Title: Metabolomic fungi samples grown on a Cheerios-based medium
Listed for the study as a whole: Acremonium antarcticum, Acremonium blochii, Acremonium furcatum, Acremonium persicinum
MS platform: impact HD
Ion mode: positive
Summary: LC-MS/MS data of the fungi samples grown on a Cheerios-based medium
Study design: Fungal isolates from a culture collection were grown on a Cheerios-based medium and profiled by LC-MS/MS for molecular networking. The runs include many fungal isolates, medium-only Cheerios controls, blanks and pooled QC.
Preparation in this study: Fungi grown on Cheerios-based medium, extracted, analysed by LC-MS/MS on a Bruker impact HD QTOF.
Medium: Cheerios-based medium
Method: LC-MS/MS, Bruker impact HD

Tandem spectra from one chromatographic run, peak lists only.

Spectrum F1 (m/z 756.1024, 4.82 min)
m/z	INTENSITY
290.0337	100.0
292.0303	18.5
291.0367	18.2
301.9978	10.4
467.0748	9.5
469.0732	4.4
173.1318	4.2
293.0319	3.7
123.0391	3.6
319.0258	3.2
181.0853	2.8
466.0677	2.7
330.0117	2.4
137.0550	2.3

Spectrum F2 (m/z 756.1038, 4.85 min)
m/z	INTENSITY
290.0337	100.0
292.0314	23.8
291.0361	13.6
467.0729	10.0
301.9969	6.3
293.0340	4.2
468.0750	3.5
466.0659	3.2
469.0757	2.9
137.0564	2.7
173.1312	2.6
330.0182	2.4
123.0397	2.3
274.0022	1.9

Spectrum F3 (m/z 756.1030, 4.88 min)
m/z	INTENSITY
290.0339	100.0
292.0313	28.2
291.0371	15.3
467.0773	11.4
301.9969	6.3
468.0750	3.5
469.0745	3.5
293.0349	3.3
466.0716	3.2
303.9973	2.5
330.0156	2.4
319.0230	1.6
173.1313	1.4
289.0244	1.4

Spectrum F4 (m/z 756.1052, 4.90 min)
m/z	INTENSITY
290.0338	100.0
292.0310	32.4
291.0368	13.8
301.9963	10.3
467.0763	10.1
293.0363	5.0
469.0746	3.5
303.9945	3.2
468.0733	2.7
319.0208	2.5
330.0170	2.5
466.0680	2.3
197.0795	2.3
137.0566	2.1

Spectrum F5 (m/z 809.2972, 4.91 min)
m/z	INTENSITY
337.0162	100.0
146.0592	91.0
529.1682	84.5
339.0134	34.9
531.1671	28.9
530.1688	27.1
173.1318	21.7
208.0052	21.6
273.0536	18.3
338.0182	17.4
532.1666	10.4
511.1565	10.2
144.0428	10.2
227.1069	10.0

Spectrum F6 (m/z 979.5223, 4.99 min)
m/z	INTENSITY
979.5225	100.0
326.1645	26.0
907.4660	22.9
437.1969	18.2
185.1062	17.5
509.2549	17.4
889.4528	16.9
211.0862	11.0
890.4552	9.4
908.4695	9.3
627.3333	9.2
327.1665	8.6
909.4730	5.6
467.2453	5.3

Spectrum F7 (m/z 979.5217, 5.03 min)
m/z	INTENSITY
979.5225	100.0
326.1656	59.2
909.4828	35.3
185.1076	31.4
437.2005	30.6
509.2549	28.7
889.4553	22.7
910.4845	22.0
907.4669	21.4
211.0855	18.7
891.4650	17.9
892.4686	14.6
629.3450	14.4
411.2181	12.5

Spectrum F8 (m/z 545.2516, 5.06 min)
m/z	INTENSITY
545.2520	100.0
501.2621	62.5
502.2659	21.6
173.1323	10.6
283.1299	9.6
256.0727	9.4
241.1192	6.0
265.1186	5.9
339.1577	5.5
303.1190	4.4
503.2694	3.7
527.2408	3.3
174.1354	3.2
172.1232	2.6

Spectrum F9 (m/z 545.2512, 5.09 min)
m/z	INTENSITY
545.2531	100.0
501.2607	70.7
256.0742	24.5
283.1313	23.0
502.2642	19.5
173.1334	18.9
137.0566	14.0
123.0806	11.9
339.1480	10.3
227.1112	9.9
197.0814	9.3
209.0796	9.1
123.0403	8.8
265.1142	8.3

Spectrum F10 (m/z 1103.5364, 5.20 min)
m/z	INTENSITY
1103.5356	100.0
173.1309	41.6
563.2577	36.1
227.1060	18.7
165.0291	18.7
245.1155	14.5
565.2739	12.5
564.2676	11.7
475.2413	9.8
171.1175	9.3
199.1094	8.9
545.2443	8.3
823.3932	7.8
217.1229	7.5

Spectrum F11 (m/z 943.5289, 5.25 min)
m/z	INTENSITY
263.1388	100.0
445.2449	65.4
638.3854	34.4
346.1754	30.6
446.2459	17.2
360.1927	16.3
397.2448	14.0
264.1398	13.4
639.3892	13.3
199.1067	11.9
841.4805	11.6
542.2976	11.1
756.4268	10.5
347.1790	8.3

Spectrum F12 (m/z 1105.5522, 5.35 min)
m/z	INTENSITY
173.1316	100.0
1105.5497	55.8
1103.5322	46.4
165.0293	44.6
245.1164	34.1
171.1172	33.9
242.1564	29.3
227.1082	25.8
563.2657	25.7
225.1273	18.7
199.1111	17.5
174.1331	13.7
262.1782	13.0
286.1457	12.0

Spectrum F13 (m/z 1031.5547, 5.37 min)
m/z	INTENSITY
173.1316	100.0
1031.5560	89.4
174.1352	25.4
489.2283	25.1
185.1068	16.5
199.1136	15.8
243.1377	15.5
245.1185	14.2
227.1078	13.4
395.1850	11.1
561.2849	10.6
959.4905	10.4
941.4897	10.3
263.1254	10.1

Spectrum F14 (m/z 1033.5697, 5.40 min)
m/z	INTENSITY
1033.5698	100.0
185.1062	13.3
961.5139	12.6
489.2293	10.5
962.5180	8.5
943.5000	6.5
681.3811	6.1
395.1863	4.6
463.2486	4.4
561.2874	4.3
753.4404	4.2
944.5096	4.1
682.3842	3.7
497.2809	3.6

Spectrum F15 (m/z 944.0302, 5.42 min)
m/z	INTENSITY
277.1551	100.0
381.1693	77.2
445.2439	54.6
624.3690	32.3
346.1763	31.9
561.2850	28.0
123.0402	20.5
563.2621	20.5
569.3295	20.2
565.2914	19.6
278.1593	19.3
360.1971	18.7
137.0579	18.5
542.2999	17.8

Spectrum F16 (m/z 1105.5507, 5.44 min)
m/z	INTENSITY
1105.5444	100.0
173.1315	71.1
1103.5315	65.3
165.0284	43.1
227.1058	27.4
245.1162	25.3
563.2611	21.8
288.1614	20.3
171.1146	17.6
565.2789	14.4
201.1289	13.2
243.1352	13.2
242.1532	13.0
355.1622	11.1

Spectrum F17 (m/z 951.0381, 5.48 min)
m/z	INTENSITY
563.2601	100.0
391.1274	41.6
565.2791	33.7
564.2621	29.9
393.1310	23.0
277.1549	22.0
445.2419	21.6
413.1141	16.7
346.1776	16.3
392.1355	13.0
561.2591	12.3
123.0400	12.2
303.1179	12.1
559.2625	12.1

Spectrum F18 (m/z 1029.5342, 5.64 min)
m/z	INTENSITY
173.1325	100.0
245.1166	37.9
227.1059	32.5
295.1316	27.1
123.0068	24.5
199.1113	23.7
171.1175	23.3
147.1165	21.5
315.1567	18.5
217.1221	15.5
297.1480	15.0
201.1273	13.4
174.1351	12.9
277.1189	10.8

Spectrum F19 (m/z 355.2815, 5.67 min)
m/z	INTENSITY
355.2827	100.0
97.0646	10.3
165.0529	7.4
209.0805	7.3
139.0739	7.2
123.0830	6.9
123.1152	6.9
137.0935	6.9
169.0458	6.0
109.0619	5.7
151.0762	5.7
279.1602	5.2
197.0918	5.1
105.0689	5.1

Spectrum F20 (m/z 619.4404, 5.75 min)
m/z	INTENSITY
619.4391	100.0
540.0045	10.3
123.0394	6.8
477.9919	5.2
209.0796	4.6
558.0167	4.5
267.1248	4.3
197.0800	3.4
97.0627	3.1
393.9705	3.0
329.1505	2.9
137.0566	2.9
455.9890	2.7
181.0832	2.7

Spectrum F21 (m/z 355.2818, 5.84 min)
m/z	INTENSITY
355.2822	100.0
209.0791	11.1
123.0797	10.6
181.0843	10.0
109.1014	9.7
353.1574	9.7
179.1054	8.4
113.0592	7.8
163.0727	7.5
223.0939	6.7
149.1308	6.4
123.0407	6.1
197.1178	6.1
109.0629	5.5

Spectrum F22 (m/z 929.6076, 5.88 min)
m/z	INTENSITY
476.2971	100.0
474.2829	48.6
477.3024	25.6
475.2857	17.3
478.3056	5.0
543.3408	4.2
123.0404	3.2
209.0757	2.5
137.0551	2.0
479.2280	1.9
473.2420	1.9
173.1297	1.8
181.0814	1.7
269.1352	1.6

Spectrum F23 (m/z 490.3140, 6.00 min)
m/z	INTENSITY
490.3151	100.0
488.2984	26.8
434.2480	6.8
487.3612	6.6
488.3672	4.0
123.0423	2.8
241.0860	2.8
289.1047	2.7
435.2605	2.4
432.2401	2.2
97.0658	2.1
209.0770	2.1
431.3492	2.0
169.1002	1.7

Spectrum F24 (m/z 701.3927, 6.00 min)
m/z	INTENSITY
265.1797	100.0
209.1901	68.1
283.1915	53.5
255.1961	52.6
293.1748	43.1
237.1855	32.0
327.1985	24.1
266.1837	17.0
137.0574	16.5
247.1687	13.6
337.1829	13.6
123.0413	13.4
210.1926	12.2
256.1995	9.8

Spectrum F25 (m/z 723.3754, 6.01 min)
m/z	INTENSITY
351.1786	100.0
721.5092	90.3
720.4298	43.1
721.4351	33.8
369.1891	16.7
352.1829	16.5
137.0558	10.0
209.0773	9.9
123.0403	9.0
195.0977	7.4
197.0780	7.2
523.1967	6.9
181.0839	6.5
377.1777	6.2

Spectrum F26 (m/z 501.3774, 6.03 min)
m/z	INTENSITY
501.3759	100.0
123.0414	16.5
181.0836	11.1
197.0760	6.1
255.1217	5.9
223.0929	5.9
137.0563	5.7
195.0979	5.2
209.0799	4.9
237.1087	4.9
179.1042	4.7
283.1180	4.1
179.0685	4.0
173.1335	3.8

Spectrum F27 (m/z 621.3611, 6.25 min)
m/z	INTENSITY
621.3607	100.0
521.3054	6.1
618.3618	3.8
540.0045	2.8
619.3673	2.7
522.3127	2.6
565.3008	2.6
519.2977	1.7
619.4391	1.7
544.2864	1.4
477.9891	1.3
123.0404	1.3
209.0788	1.3
181.0839	1.1

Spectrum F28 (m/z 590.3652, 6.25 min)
m/z	INTENSITY
279.1564	100.0
590.3663	63.1
123.0404	28.1
407.2393	25.2
151.0721	19.1
329.1556	15.2
266.1499	15.1
181.0822	13.3
587.4133	12.9
588.4095	12.3
197.0789	11.6
137.0553	11.5
211.0930	10.8
123.0792	10.4

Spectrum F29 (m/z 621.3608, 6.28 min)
m/z	INTENSITY
621.3610	100.0
521.3057	5.9
519.2921	4.3
619.4434	2.6
565.2993	2.4
540.0043	2.4
477.9898	1.5
522.3090	1.5
393.9690	1.3
558.0125	1.1
181.0840	0.9
137.0568	0.9
618.3644	0.9
619.3636	0.8

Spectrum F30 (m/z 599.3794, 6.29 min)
m/z	INTENSITY
322.1287	100.0
276.1229	91.5
232.1318	80.5
230.1166	68.4
548.3184	63.4
304.1173	50.1
294.1331	36.8
331.1552	31.3
546.3005	25.0
378.1908	24.6
323.1339	20.8
233.1344	19.0
169.0482	18.8
248.1288	18.4

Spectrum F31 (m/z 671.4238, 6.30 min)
m/z	INTENSITY
671.4239	100.0
407.2397	74.9
360.2145	65.7
408.2438	18.3
361.2166	17.8
450.2677	13.5
375.1902	11.4
449.2678	11.0
443.2035	10.1
123.0414	9.9
376.1947	8.1
271.0586	8.0
209.0764	6.6
181.0801	6.2

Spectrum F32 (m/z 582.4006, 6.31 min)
m/z	INTENSITY
230.1171	100.0
276.1228	71.7
302.1025	69.2
232.1328	57.1
179.0332	48.7
322.1281	33.2
304.1172	24.0
204.1384	18.9
274.1087	18.4
294.1337	18.0
231.1212	16.0
248.1273	13.6
332.1878	13.6
202.1211	13.5

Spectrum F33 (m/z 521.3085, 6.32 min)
m/z	INTENSITY
521.3094	100.0
465.2460	14.2
466.2502	4.0
409.1824	1.3
347.1845	1.0
519.3929	1.0
467.2538	1.0
447.2347	0.9
123.0414	0.9
391.1702	0.8
209.0797	0.6
279.1194	0.6
123.0796	0.5
519.2961	0.5

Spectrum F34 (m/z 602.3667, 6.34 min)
m/z	INTENSITY
602.3665	100.0
546.3011	11.3
123.0417	7.9
251.1066	7.7
548.3185	7.7
353.1755	6.9
181.0833	5.8
329.1584	5.4
279.1557	4.7
341.1546	4.3
209.0792	4.3
279.1016	4.3
265.1044	4.1
197.0775	4.1

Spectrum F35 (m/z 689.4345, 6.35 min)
m/z	INTENSITY
689.4340	100.0
353.1762	9.8
633.3724	8.1
123.0412	7.8
181.0816	7.6
137.0558	7.3
279.1023	7.2
329.1560	6.8
686.4459	6.1
307.0963	6.0
381.1681	5.7
325.1768	4.9
265.0844	4.3
255.1190	4.3

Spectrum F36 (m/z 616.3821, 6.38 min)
m/z	INTENSITY
616.3826	100.0
560.3196	8.0
561.3228	2.9
562.3334	2.9
123.0418	1.0
329.1576	0.9
486.2484	0.8
209.0786	0.7
563.3353	0.7
181.0824	0.7
195.0993	0.6
504.2582	0.6
279.1230	0.6
336.1455	0.5

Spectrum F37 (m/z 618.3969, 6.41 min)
m/z	INTENSITY
618.3979	100.0
616.3824	29.5
562.3359	8.4
563.3381	2.0
560.3165	2.0
369.1689	1.2
488.2585	1.0
540.0072	1.0
123.0412	0.9
209.0800	0.8
255.1202	0.8
561.3230	0.8
329.1603	0.7
371.1803	0.7

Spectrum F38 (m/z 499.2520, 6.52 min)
m/z	INTENSITY
123.0405	100.0
181.0829	74.6
237.1097	54.6
195.0997	52.1
251.1254	37.0
295.1552	36.0
197.0776	34.1
255.1217	33.2
207.0977	32.4
179.0671	31.1
209.0770	31.1
137.0574	30.8
123.0798	29.9
179.1054	29.0

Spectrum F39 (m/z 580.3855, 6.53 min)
m/z	INTENSITY
580.3837	100.0
404.2432	37.7
302.1765	33.5
478.3122	29.0
362.2352	22.3
348.1835	19.6
123.0414	17.0
330.1653	16.1
376.2494	12.6
304.1890	10.6
524.3232	10.4
179.1041	9.9
137.0582	8.7
209.0790	8.7

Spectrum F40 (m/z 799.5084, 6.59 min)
m/z	INTENSITY
799.5071	100.0
407.2400	39.7
488.2988	28.8
663.4077	13.8
279.1558	9.2
408.2418	8.9
489.3009	8.4
664.4100	4.8
219.1218	3.1
151.0721	2.8
360.2151	1.9
266.1479	1.7
123.0414	1.6
184.0733	1.5

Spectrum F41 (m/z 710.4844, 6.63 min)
m/z	INTENSITY
376.1391	100.0
330.1330	97.8
284.1274	72.9
302.1390	70.5
348.1444	67.3
286.1434	45.6
386.1962	40.8
358.1283	30.5
404.2072	27.8
394.1498	27.1
312.1226	26.4
314.1382	22.7
332.1484	22.0
377.1423	20.3

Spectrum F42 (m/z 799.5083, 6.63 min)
m/z	INTENSITY
799.5106	100.0
407.2401	27.2
578.3519	26.0
488.3006	22.0
732.4636	14.2
504.2766	13.5
663.4025	12.2
577.3488	12.0
197.0801	11.2
652.4238	9.9
123.0404	8.7
137.0572	8.7
237.1086	8.1
733.4650	8.0

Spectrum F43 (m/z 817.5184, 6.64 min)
m/z	INTENSITY
817.5194	100.0
761.4525	3.0
645.4036	1.2
732.4619	1.1
123.0408	1.0
181.0834	0.9
762.4612	0.8
814.5305	0.8
137.0553	0.8
733.4665	0.8
267.1175	0.8
763.4633	0.7
209.0768	0.6
237.1092	0.6

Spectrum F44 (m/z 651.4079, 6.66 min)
m/z	INTENSITY
651.4078	100.0
649.3926	49.0
595.3455	5.9
593.3301	4.1
279.1555	4.0
596.3481	2.2
594.3331	1.7
521.2737	1.1
280.1591	0.8
519.2549	0.7
223.0935	0.5

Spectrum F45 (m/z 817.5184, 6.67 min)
m/z	INTENSITY
817.5219	100.0
123.0413	4.4
814.5287	3.8
761.4560	2.7
181.0830	2.6
645.4047	2.2
279.1551	2.1
267.1211	1.9
651.4044	1.9
521.3112	1.8
197.0784	1.8
209.0769	1.6
255.1196	1.5
253.1040	1.5

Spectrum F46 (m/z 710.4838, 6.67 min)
m/z	INTENSITY
284.1272	100.0
330.1339	93.5
386.1969	89.0
358.2016	76.0
374.1250	66.1
376.1368	63.6
256.1336	52.0
302.1371	46.5
260.0913	41.5
460.2659	36.0
328.1169	35.7
312.1238	32.6
137.0566	32.4
348.1430	32.4

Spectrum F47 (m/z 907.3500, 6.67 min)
m/z	INTENSITY
651.4084	100.0
907.3528	62.2
407.2406	33.9
197.0802	26.0
123.0415	25.7
652.4143	19.2
267.1179	16.8
488.3002	15.8
448.1926	14.8
255.1199	13.9
381.1890	13.0
403.1945	12.9
653.4128	12.7
387.1942	12.3

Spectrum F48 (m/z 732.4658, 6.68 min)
m/z	INTENSITY
732.4662	100.0
730.4497	41.5
676.4054	4.9
674.3910	2.9
677.4091	2.3
279.1557	2.2
123.0399	2.1
255.1194	1.8
209.0770	1.7
195.0991	1.5
385.1815	1.5
675.3926	1.4
197.0786	1.4
193.0825	1.3

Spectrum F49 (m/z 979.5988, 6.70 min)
m/z	INTENSITY
979.6003	100.0
976.6002	95.5
977.5990	70.7
269.1374	13.9
123.0416	13.6
181.0820	9.9
195.1007	9.1
237.1150	9.0
253.1029	7.8
137.0554	7.7
385.1861	7.7
183.0628	7.3
639.3903	7.2
223.0950	6.6

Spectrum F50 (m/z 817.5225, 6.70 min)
m/z	INTENSITY
817.5228	100.0
123.0414	20.7
407.2443	12.2
181.0823	11.6
237.1063	9.9
814.5303	9.8
197.0768	8.3
255.1188	8.0
209.0762	7.4
408.2491	7.2
253.1419	7.1
815.5303	7.1
459.2248	6.7
329.1563	6.5

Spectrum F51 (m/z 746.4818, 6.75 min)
m/z	INTENSITY
746.4819	100.0
744.4675	75.4
690.4207	6.5
688.4043	5.1
663.4074	3.5
137.0552	2.7
691.4227	2.6
689.4095	2.2
123.0420	2.1
181.0837	2.0
664.4097	1.9
360.2154	1.7
195.0989	1.6
387.2034	1.5

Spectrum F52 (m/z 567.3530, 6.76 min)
m/z	INTENSITY
215.0701	100.0
233.0821	84.4
317.1375	55.7
289.1429	55.4
261.0759	48.3
187.0744	38.9
565.3896	36.8
279.0896	31.6
123.0414	31.2
217.0871	30.6
243.0648	30.1
261.1486	27.9
181.0829	27.5
219.0660	27.4

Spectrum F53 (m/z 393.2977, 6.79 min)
m/z	INTENSITY
149.0224	100.0
393.2995	89.4
391.2451	22.9
123.0428	21.5
391.2106	21.1
193.0823	19.9
223.0936	19.0
191.0663	18.8
209.1315	17.2
335.1812	16.1
150.0275	13.6
241.1622	13.4
267.1760	11.9
123.1152	11.6

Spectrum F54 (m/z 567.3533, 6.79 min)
m/z	INTENSITY
289.1432	100.0
215.0699	89.2
187.0761	54.5
233.0807	45.3
317.1386	44.8
565.3850	31.9
261.1490	30.0
123.0415	28.3
205.0848	26.6
261.0742	26.2
243.0645	26.0
275.1271	23.8
307.1523	19.3
325.1590	19.1

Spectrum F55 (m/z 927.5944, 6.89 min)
m/z	INTENSITY
927.5940	100.0
407.2410	16.6
616.3803	15.9
219.1228	6.1
279.1558	5.1
617.3826	4.9
663.4102	4.3
408.2444	4.1
151.0724	3.6
347.2061	2.7
266.1496	2.7
360.2171	1.7
91.0394	1.7
488.2957	1.6

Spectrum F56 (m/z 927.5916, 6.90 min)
m/z	INTENSITY
927.5917	100.0
407.2399	22.0
616.3821	21.8
219.1231	7.3
617.3840	6.4
408.2444	4.9
663.4080	4.1
151.0722	4.1
266.1498	3.7
279.1553	3.6
347.2067	3.2
360.2142	2.2
123.0419	1.8
488.2953	1.5

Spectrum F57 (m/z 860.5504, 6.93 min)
m/z	INTENSITY
860.5502	100.0
858.5355	7.8
804.4861	3.2
805.4886	1.3

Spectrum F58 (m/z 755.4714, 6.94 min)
m/z	INTENSITY
755.4711	100.0
699.4070	3.9
123.0412	1.6
700.4103	1.6
753.4507	1.5
197.0775	1.3
267.1181	1.1
209.0781	1.1
237.1085	1.1
329.1490	1.0
137.0561	1.0
235.1296	0.9
181.0830	0.8
255.1217	0.8

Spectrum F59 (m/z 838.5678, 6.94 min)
m/z	INTENSITY
402.1544	100.0
458.2174	44.8
384.1444	43.4
448.1599	42.9
356.1493	33.5
514.2806	33.1
420.1649	28.5
338.1377	23.0
430.1505	21.4
504.2230	20.7
403.1583	19.2
440.2052	15.7
374.1608	14.3
385.1479	12.4

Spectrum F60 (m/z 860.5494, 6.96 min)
m/z	INTENSITY
860.5491	100.0
858.5339	36.4
804.4882	3.3
805.4910	1.6
802.4709	1.4
803.4746	0.8

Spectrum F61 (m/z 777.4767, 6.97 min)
m/z	INTENSITY
777.4762	100.0
721.4146	4.9
723.4309	3.6
123.0410	1.9
724.4304	1.4
197.0771	1.3
722.4136	1.2
137.0570	1.2
181.0816	1.0
385.1758	1.0
237.1138	0.9
357.1536	0.9
311.1459	0.9
403.1919	0.8

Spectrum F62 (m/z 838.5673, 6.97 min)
m/z	INTENSITY
402.1552	100.0
458.2188	76.3
338.1382	67.8
384.1418	57.2
356.1501	50.0
514.2787	47.0
448.1610	36.1
486.2861	34.4
420.1623	34.1
403.1592	32.6
440.2056	28.9
459.2195	26.4
412.2100	25.3
430.1483	24.5

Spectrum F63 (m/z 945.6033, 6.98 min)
m/z	INTENSITY
945.6036	100.0
942.6163	2.9
943.6263	2.2
197.0790	2.1
889.5380	1.9
253.1098	1.9
941.5988	1.7
123.0392	1.7
195.0972	1.5
407.2437	1.4
499.2653	1.4
237.1060	1.4
211.0924	1.3
209.0768	1.3

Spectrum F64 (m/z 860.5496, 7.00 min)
m/z	INTENSITY
860.5490	100.0
858.5341	19.8
804.4839	2.0
123.0403	1.6
209.0785	1.2
802.4669	1.0
181.0845	1.0
137.0566	0.9
805.4929	0.8
237.1070	0.7
283.1162	0.7
730.4153	0.7
197.0768	0.7
253.1375	0.6

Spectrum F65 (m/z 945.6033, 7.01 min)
m/z	INTENSITY
945.6055	100.0
311.1524	3.4
255.1183	3.4
197.0788	3.0
407.2483	2.9
941.6127	2.9
137.0577	2.8
943.4940	2.5
943.6049	2.4
181.0817	2.2
239.0949	2.2
183.0656	2.2
123.0435	2.1
195.0966	2.1

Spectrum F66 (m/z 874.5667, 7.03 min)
m/z	INTENSITY
874.5660	100.0
872.5513	83.4
816.4872	3.2
818.5035	2.6
123.0407	1.6
817.4895	1.5
195.0976	1.3
819.5049	1.2
443.2261	1.0

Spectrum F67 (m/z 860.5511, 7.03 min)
m/z	INTENSITY
860.5502	100.0
858.5342	18.8
123.0411	10.6
255.1236	6.5
197.0797	5.9
237.1109	4.9
279.1595	4.9
267.1194	4.7
311.1454	4.6
181.0809	4.4
443.2268	4.2
209.0765	4.1
193.0812	3.9
295.1534	3.8

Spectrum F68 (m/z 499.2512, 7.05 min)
m/z	INTENSITY
123.0409	100.0
237.1097	70.3
181.0828	61.2
223.0944	60.5
295.1516	55.6
137.0558	53.6
195.1000	44.3
197.0795	43.8
255.1240	33.7
253.1036	32.8
497.2734	32.2
251.1272	31.5
179.0677	30.8
193.0787	29.4

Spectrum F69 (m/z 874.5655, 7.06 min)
m/z	INTENSITY
874.5654	100.0
872.5505	91.3
816.4885	3.2
818.4996	2.8
819.5127	1.5
817.4911	1.4
123.0417	1.0
137.0574	1.0

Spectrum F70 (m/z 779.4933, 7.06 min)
m/z	INTENSITY
779.4929	100.0
777.4747	9.2
723.4308	3.9
209.0761	1.3
123.0399	1.2
649.3601	1.0
181.0829	1.0
724.4382	0.9
197.0778	0.8
252.1564	0.7
237.1093	0.7
255.1232	0.7
195.0990	0.7
385.1879	0.6

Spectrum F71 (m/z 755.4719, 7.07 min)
m/z	INTENSITY
755.4720	100.0
699.4083	3.8
257.0808	3.3
331.1556	2.0
123.0408	2.0
405.2260	1.9
753.4601	1.6
700.4158	1.5
433.2245	1.2
255.1188	1.2
195.0994	1.1
137.0563	1.1
181.0820	1.0
303.1584	1.0

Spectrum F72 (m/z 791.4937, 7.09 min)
m/z	INTENSITY
791.4938	100.0
735.4307	4.9
736.4340	2.0
661.3575	0.5
737.4367	0.5

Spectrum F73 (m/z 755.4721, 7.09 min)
m/z	INTENSITY
755.4724	100.0
699.4088	4.3
753.4548	2.9
700.4100	1.9
209.0789	1.4
123.0403	1.2
625.3362	1.0
297.1295	0.9
137.0555	0.8
195.0977	0.8
223.0956	0.7
197.0780	0.7
253.1086	0.7
255.1213	0.6

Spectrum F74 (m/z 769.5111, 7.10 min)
m/z	INTENSITY
333.0971	100.0
389.1600	67.1
379.1032	66.7
315.0863	62.2
445.2231	60.2
351.1080	56.6
287.0913	32.3
371.1494	31.9
435.1662	27.8
361.0926	26.3
269.0808	24.4
343.1541	20.5
305.1017	19.6
767.4713	18.4

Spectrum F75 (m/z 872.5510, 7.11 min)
m/z	INTENSITY
872.5508	100.0
791.4967	8.6
181.0839	5.5
123.0411	5.2
619.4165	3.8
137.0570	3.5
237.1104	3.5
255.1222	2.8
267.1207	2.7
197.0764	2.6
281.1375	2.5
455.2248	2.5
283.1158	2.4
209.0789	2.4

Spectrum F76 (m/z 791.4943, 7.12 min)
m/z	INTENSITY
791.4941	100.0
735.4307	5.2
736.4362	2.1
661.3569	0.7
737.4349	0.6
679.3675	0.5

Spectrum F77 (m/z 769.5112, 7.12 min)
m/z	INTENSITY
333.0974	100.0
389.1604	76.2
315.0871	72.5
445.2238	68.3
351.1081	59.4
379.1024	58.4
371.1503	46.7
767.4725	42.5
287.0917	41.5
269.0825	40.7
343.1547	31.3
417.2259	27.1
435.1666	25.9
305.1026	24.9

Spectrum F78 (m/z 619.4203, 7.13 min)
m/z	INTENSITY
619.4203	100.0
617.4052	10.0
563.3571	5.5
123.0410	4.6
329.1594	3.0
137.0571	2.4
313.1601	2.3
209.0802	2.2
255.1223	2.0
617.4734	1.9
237.1101	1.9
540.0071	1.9
197.0795	1.5
565.3716	1.5

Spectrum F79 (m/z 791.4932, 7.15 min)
m/z	INTENSITY
791.4930	100.0
735.4301	4.6
736.4343	1.9
661.3566	1.1

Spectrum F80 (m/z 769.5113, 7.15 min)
m/z	INTENSITY
269.0808	100.0
417.2274	55.5
343.1544	51.7
445.2221	26.2
519.2975	24.1
491.3008	22.9
241.0860	22.2
371.1494	20.9
315.1601	19.8
287.0920	17.3
418.2314	16.4
270.0831	16.0
315.0864	13.7
361.1644	12.7

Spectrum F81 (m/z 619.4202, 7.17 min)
m/z	INTENSITY
619.4208	100.0
617.4064	19.4
617.5142	12.1
337.2776	6.9
329.1581	6.9
123.0408	6.2
255.1178	6.2
209.0789	5.4
195.1015	5.0
313.1696	5.0
181.0814	4.9
307.1155	4.6
540.0103	4.4
323.1452	4.3

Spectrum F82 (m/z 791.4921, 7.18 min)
m/z	INTENSITY
791.4922	100.0
735.4293	5.0
736.4337	1.8
661.3577	1.2
123.0413	1.0
679.3701	0.6
788.5289	0.5
255.1177	0.5

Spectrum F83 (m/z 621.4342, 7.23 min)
m/z	INTENSITY
621.4352	100.0
619.4255	29.1
123.0403	5.5
209.0770	4.1
295.1526	3.7
137.0545	3.0
255.1201	2.9
540.0067	2.9
313.1602	2.8
179.0682	2.8
195.0999	2.7
565.3746	2.7
223.0928	2.6
181.0829	2.5

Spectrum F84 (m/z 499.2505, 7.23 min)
m/z	INTENSITY
123.0402	100.0
181.0831	73.0
137.0559	65.1
195.0990	61.0
255.1208	59.3
237.1102	50.9
295.1521	48.2
251.1252	46.9
309.1702	46.9
209.0785	46.2
179.0662	40.6
197.0765	37.3
235.1305	31.1
179.1040	30.6

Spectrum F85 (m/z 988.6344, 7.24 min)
m/z	INTENSITY
988.6336	100.0
986.6193	9.0
932.5720	1.7
933.5717	0.6

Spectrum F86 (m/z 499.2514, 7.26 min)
m/z	INTENSITY
123.0405	100.0
181.0827	61.5
195.0993	42.6
255.1230	41.9
237.1080	39.8
197.0775	30.2
235.1309	28.3
137.0562	25.7
193.0830	25.2
251.1236	24.2
239.0889	23.9
295.1518	23.3
267.1201	23.0
309.1689	20.6

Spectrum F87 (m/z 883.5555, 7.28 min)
m/z	INTENSITY
883.5554	100.0
881.5435	8.9
123.0415	2.3
827.4946	1.8
881.6235	1.7
828.4936	1.6
137.0578	1.5
209.0764	1.5
195.0971	1.3
223.0918	1.2
255.1168	1.1
181.0851	0.9
455.2230	0.9
267.1198	0.9

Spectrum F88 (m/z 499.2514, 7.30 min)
m/z	INTENSITY
123.0408	100.0
137.0574	79.9
255.1222	78.6
237.1083	76.0
181.0826	72.1
209.0794	61.9
195.0984	61.0
197.0781	51.9
253.1049	47.6
251.1284	44.6
223.0939	43.7
497.2778	43.1
207.0972	40.3
179.0687	36.4

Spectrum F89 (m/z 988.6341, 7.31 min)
m/z	INTENSITY
988.6337	100.0
986.6193	42.1
932.5684	1.6
197.0790	1.1
181.0800	1.0
255.1205	0.9
931.5612	0.9
930.5406	0.9
123.0404	0.9
237.1078	0.8
209.0778	0.7
279.1584	0.7
453.2029	0.6
137.0582	0.6

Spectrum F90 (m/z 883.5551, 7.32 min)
m/z	INTENSITY
883.5566	100.0
881.5378	11.3
881.6316	7.7
123.0402	4.8
237.1073	4.2
211.0936	3.4
197.0786	3.2
177.0877	3.2
235.1297	3.1
223.0943	3.1
487.2348	3.1
505.2443	3.0
375.1050	2.7
209.0753	2.6

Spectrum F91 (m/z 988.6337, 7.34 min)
m/z	INTENSITY
988.6335	100.0
986.6187	12.1
123.0406	1.9
209.0763	1.6
195.0999	1.3
483.2386	1.2
255.1182	1.2
181.0806	1.1
137.0562	1.0
499.2459	1.0
933.5723	1.0
932.5434	1.0
253.1061	0.9
177.0858	0.9
